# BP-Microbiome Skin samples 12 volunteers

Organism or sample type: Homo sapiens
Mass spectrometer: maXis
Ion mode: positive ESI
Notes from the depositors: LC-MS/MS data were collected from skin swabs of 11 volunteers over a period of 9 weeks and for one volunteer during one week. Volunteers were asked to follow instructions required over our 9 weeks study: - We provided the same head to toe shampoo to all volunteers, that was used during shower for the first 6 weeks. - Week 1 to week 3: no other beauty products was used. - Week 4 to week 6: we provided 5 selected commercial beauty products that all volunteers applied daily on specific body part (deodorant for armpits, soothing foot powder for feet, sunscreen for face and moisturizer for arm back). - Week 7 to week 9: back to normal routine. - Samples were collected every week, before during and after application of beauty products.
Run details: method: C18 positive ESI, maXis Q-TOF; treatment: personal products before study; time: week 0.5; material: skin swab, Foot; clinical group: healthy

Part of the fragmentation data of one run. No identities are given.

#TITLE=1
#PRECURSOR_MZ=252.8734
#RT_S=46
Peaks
143.8495, 32
151.1207, 43
161.8688, 44
162.8733, 41
172.8608, 39
178.0509, 33
178.8675, 37
179.8743, 56
180.0113, 72
187.8594, 31
188.8798, 46
189.9798, 60
190.8732, 50
191.9826, 53
197.8889, 38
207.8667, 47
215.9016, 58
217.8652, 55
218.8673, 100
218.8951, 52
221.9261, 59
224.8916, 29
226.8905, 51
232.9068, 52
233.9091, 58
234.9166, 29
235.9384, 38
236.8802, 81
$$$$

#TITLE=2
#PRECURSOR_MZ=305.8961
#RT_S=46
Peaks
101.9831, 16
105.0677, 41
111.1179, 38
112.1208, 30
120.0795, 41
162.0954, 5
175.0746, 100
176.0063, 11
199.1634, 40
206.9677, 48
219.9876, 38
246.8345, 34
266.0112, 15
282.8979, 34
287.9897, 16
302.1399, 30
302.8833, 25
$$$$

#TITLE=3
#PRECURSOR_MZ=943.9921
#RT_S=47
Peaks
112.0703, 3
180.9514, 14
303.8078, 14
380.8075, 19
445.7097, 17
449.0694, 14
459.0752, 5
703.9730, 18
709.7765, 15
720.6968, 9
754.7935, 17
800.7950, 15
804.7266, 24
834.7785, 19
839.8580, 13
850.2255, 42
857.8827, 23
866.4050, 10
882.9319, 19
896.0648, 15
924.6331, 19
931.3796, 9
941.9418, 7
943.9861, 100
$$$$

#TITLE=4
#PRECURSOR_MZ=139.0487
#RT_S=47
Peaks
84.9589, 50
102.9668, 85
116.9631, 51
120.9831, 65
120.9984, 54
121.0377, 52
122.0416, 100
139.0484, 66
$$$$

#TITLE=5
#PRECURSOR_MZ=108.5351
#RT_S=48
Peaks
90.9442, 65
96.0044, 90
98.0153, 100
105.0148, 78
$$$$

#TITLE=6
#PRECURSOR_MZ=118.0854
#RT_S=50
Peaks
100.8582, 21
118.0847, 100
$$$$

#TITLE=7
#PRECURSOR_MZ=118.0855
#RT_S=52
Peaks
117.0879, 19
118.0844, 100
118.1022, 23
118.2892, 11
$$$$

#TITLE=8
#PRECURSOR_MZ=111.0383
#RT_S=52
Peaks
87.0029, 41
88.0228, 57
97.0338, 57
99.0159, 100
99.0416, 6
100.0273, 14
$$$$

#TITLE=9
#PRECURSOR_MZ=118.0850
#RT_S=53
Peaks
100.0193, 14
102.0575, 14
108.9669, 15
118.0861, 100
$$$$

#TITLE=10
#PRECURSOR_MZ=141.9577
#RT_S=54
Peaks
84.9732, 84
88.9420, 86
97.0663, 100
111.0374, 80
113.9640, 35
125.0223, 62
125.0579, 60
$$$$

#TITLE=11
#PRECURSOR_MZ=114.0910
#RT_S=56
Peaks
75.2034, 48
96.9594, 55
100.6566, 34
103.4197, 23
114.0891, 100
$$$$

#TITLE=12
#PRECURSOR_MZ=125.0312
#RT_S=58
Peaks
90.0195, 100
106.9920, 54
108.0371, 59
$$$$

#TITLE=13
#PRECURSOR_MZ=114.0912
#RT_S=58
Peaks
88.0238, 29
114.0901, 100
$$$$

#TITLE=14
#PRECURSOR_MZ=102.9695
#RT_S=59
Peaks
99.5327, 100
$$$$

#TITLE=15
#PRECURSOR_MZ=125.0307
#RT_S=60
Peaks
107.0866, 38
107.9524, 42
125.0318, 100
$$$$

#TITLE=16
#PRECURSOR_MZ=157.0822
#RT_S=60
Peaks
102.0877, 17
120.9766, 38
157.0838, 100
$$$$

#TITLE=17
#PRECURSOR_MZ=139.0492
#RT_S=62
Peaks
85.9565, 60
102.9706, 100
116.9599, 52
121.0280, 52
139.0484, 69
$$$$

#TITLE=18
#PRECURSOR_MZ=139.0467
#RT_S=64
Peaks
102.9699, 100
116.9618, 54
120.9820, 44
121.0380, 62
121.0991, 37
139.0503, 54
$$$$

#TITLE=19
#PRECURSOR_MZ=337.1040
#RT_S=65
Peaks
180.0114, 72
205.0475, 89
206.0080, 90
212.8579, 56
217.0608, 41
242.9553, 80
294.9680, 100
310.9004, 44
310.9354, 62
311.1808, 56
313.8799, 58
319.9493, 63
$$$$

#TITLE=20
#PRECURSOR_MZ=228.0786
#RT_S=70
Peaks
90.9765, 100
105.0346, 60
113.0998, 40
162.0019, 58
177.1186, 64
183.0085, 39
183.1112, 45
209.1098, 28
224.1352, 12
$$$$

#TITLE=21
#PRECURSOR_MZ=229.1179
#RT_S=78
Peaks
95.0505, 30
115.9763, 21
128.0772, 28
128.9493, 33
139.1040, 39
141.9627, 58
149.0581, 68
159.9664, 32
160.9964, 30
165.0857, 25
183.1142, 100
184.1101, 33
186.9561, 27
193.1276, 30
211.0924, 19
211.1126, 44
213.1452, 26
229.1155, 62
$$$$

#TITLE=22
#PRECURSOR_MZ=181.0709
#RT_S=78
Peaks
96.9712, 16
97.9721, 23
103.0380, 21
115.9774, 12
131.9716, 27
139.9800, 15
141.9627, 16
143.9307, 15
144.0046, 17
159.9685, 100
160.9687, 16
162.0045, 19
162.9979, 12
163.9434, 16
177.9795, 11
$$$$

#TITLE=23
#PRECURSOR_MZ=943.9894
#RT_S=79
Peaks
322.8718, 11
386.9774, 9
415.9347, 9
423.7924, 9
559.8307, 13
603.7460, 13
639.0111, 10
650.5305, 18
708.0512, 6
715.8593, 16
722.6036, 7
742.7391, 13
759.2188, 17
789.0753, 12
803.4642, 4
823.8727, 14
828.8503, 11
830.8260, 16
833.8256, 9
835.5602, 15
837.1182, 6
850.8172, 7
852.8770, 7
894.9407, 10
941.3199, 10
943.9913, 100
$$$$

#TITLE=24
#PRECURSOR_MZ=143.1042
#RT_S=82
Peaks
84.9584, 39
111.0374, 67
114.9659, 44
120.9833, 53
125.0945, 46
143.1080, 100
$$$$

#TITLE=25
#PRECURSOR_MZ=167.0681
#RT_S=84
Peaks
84.9609, 63
121.0970, 43
122.0637, 54
139.9941, 74
141.0522, 43
144.9605, 46
145.0299, 68
151.0948, 57
167.0687, 100
$$$$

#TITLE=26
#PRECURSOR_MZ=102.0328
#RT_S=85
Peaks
79.0164, 100
88.0234, 59
$$$$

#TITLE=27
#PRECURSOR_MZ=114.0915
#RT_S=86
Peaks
97.0868, 13
114.0904, 100
$$$$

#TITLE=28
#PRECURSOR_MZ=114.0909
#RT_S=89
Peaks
90.5277, 8
91.5424, 12
93.4525, 6
96.0805, 10
114.0893, 100
$$$$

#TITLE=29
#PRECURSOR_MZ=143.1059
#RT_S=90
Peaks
83.0817, 8
90.0931, 12
96.9555, 17
97.0651, 15
97.1004, 26
102.0475, 27
107.0838, 27
111.0373, 24
111.8517, 8
125.0935, 14
143.1046, 100
$$$$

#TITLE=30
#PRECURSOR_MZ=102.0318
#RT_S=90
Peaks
79.0194, 48
88.0257, 100
96.0474, 19
$$$$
